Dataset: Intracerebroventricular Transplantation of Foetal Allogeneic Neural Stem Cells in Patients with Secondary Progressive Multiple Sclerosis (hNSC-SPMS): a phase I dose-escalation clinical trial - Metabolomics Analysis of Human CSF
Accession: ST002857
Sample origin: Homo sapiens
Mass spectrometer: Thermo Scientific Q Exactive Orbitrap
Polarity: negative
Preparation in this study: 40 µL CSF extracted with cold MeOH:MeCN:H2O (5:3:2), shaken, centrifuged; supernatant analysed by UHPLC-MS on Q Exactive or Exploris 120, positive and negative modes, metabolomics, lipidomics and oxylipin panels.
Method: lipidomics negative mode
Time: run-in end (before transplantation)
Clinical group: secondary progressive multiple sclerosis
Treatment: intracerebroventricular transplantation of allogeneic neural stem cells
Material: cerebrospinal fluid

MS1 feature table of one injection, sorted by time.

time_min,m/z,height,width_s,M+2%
4.73,172.957,1.7e4,4,-
4.73,260.874,1.7e4,2,-
4.73,243.014,1.7e4,2,-
4.73,174.954,1.6e4,10,-
4.73,407.020,1.6e4,7,-
4.73,238.969,1.6e4,4,-
4.73,215.005,1.5e4,3,-
4.73,463.013,1.3e4,3,-
4.73,393.005,1.2e4,2,-
4.73,196.994,1.1e4,4,-
4.73,209.004,1.1e4,2,-
4.73,543.120,8.5e3,6,-
4.73,178.087,6.6e3,5,-
4.74,305.023,5.6e4,32,-
4.74,141.052,3.7e4,14,-
4.74,238.892,3.6e4,3,-
4.74,159.975,3.4e4,39,-
4.74,291.008,2.4e4,2,-
4.74,316.979,2.0e4,2,-
4.74,373.011,1.4e4,3,-
4.74,226.108,1.4e4,12,-
4.74,272.151,9.5e3,9,-
4.75,200.093,8.5e3,3,-
4.76,240.124,7.1e3,5,-
4.76,280.167,6.2e3,5,-
4.76,1279.998,6.1e3,3,-
4.77,268.156,7.1e3,3,-
4.77,187.108,6.3e3,3,-
4.77,520.104,6.1e3,3,-
4.78,300.044,1.2e4,22,-
4.78,227.129,9.6e3,2,-
4.78,427.019,8.4e3,5,-
4.78,214.108,8.1e3,6,-
4.78,300.182,6.4e3,3,-
4.78,247.145,6.3e3,2,-
4.78,141.091,5.5e3,2,-
4.78,189.113,1.4e4,2,-
4.78,411.024,1.2e4,11,-
4.78,175.097,1.0e4,3,-
4.78,208.098,9.5e3,6,-
4.78,238.145,9.4e3,6,-
4.78,249.125,8.2e3,4,-
4.78,396.972,7.6e3,5,-
4.78,1379.990,7.2e3,4,-
4.78,279.233,7.2e3,3,-
4.78,282.252,7.1e3,11,-
4.78,489.023,7.0e3,4,-
4.78,186.157,6.9e3,4,-
4.78,201.149,6.7e3,4,-
4.78,516.952,6.2e3,3,-
4.79,196.901,9.7e3,13,-
4.79,327.193,9.4e3,6,-
4.79,316.058,9.3e3,4,-
4.79,256.866,6.8e3,3,-
4.79,191.107,5.9e3,3,-
4.80,505.052,1.3e4,9,-
4.80,434.219,1.1e4,15,-
4.80,611.133,9.7e3,10,-
4.80,215.129,8.4e3,15,-
4.80,175.133,7.3e3,4,-
4.80,729.178,6.7e3,8,-
4.80,270.182,6.3e3,4,-
4.80,139.050,5.8e3,4,-
4.80,328.985,3.3e4,10,-
4.80,247.018,1.9e4,12,-
4.80,582.105,1.3e4,10,-
4.80,263.013,1.1e4,11,-
4.80,597.100,1.1e4,11,-
4.80,431.033,9.1e3,13,-
4.80,276.875,8.4e3,2,-
4.80,583.103,8.3e3,6,-
4.80,743.194,7.9e3,4,-
4.80,167.118,7.4e3,5,-
4.80,267.197,6.7e3,2,-
4.80,656.159,5.6e3,2,-
4.81,671.100,4.9e4,9,-
4.81,410.988,2.0e4,11,-
4.81,223.120,1.2e4,7,-
4.81,669.121,1.1e4,15,-
4.81,392.074,1.1e4,13,-
4.81,434.949,1.1e4,11,-
4.81,352.982,9.2e3,11,-
4.81,213.113,8.2e3,7,-
4.81,314.969,8.0e3,11,-
4.81,448.083,7.7e3,7,-
4.81,491.090,7.0e3,2,-
4.81,458.910,6.2e3,8,-
4.82,449.044,2.4e4,9,-
4.82,673.099,2.3e4,10,-
4.82,438.825,9.0e3,18,-
4.82,241.145,7.6e3,3,-
4.82,164.888,5.9e3,7,-
4.82,389.291,2.7e4,9,-
4.82,433.121,8.9e3,11,-
4.82,243.053,8.7e3,11,-
4.82,581.141,8.1e3,11,-
4.82,139.075,6.8e3,5,-
4.82,574.994,6.5e3,4,-
4.82,215.165,5.8e3,4,-
4.83,492.991,8.1e3,7,-
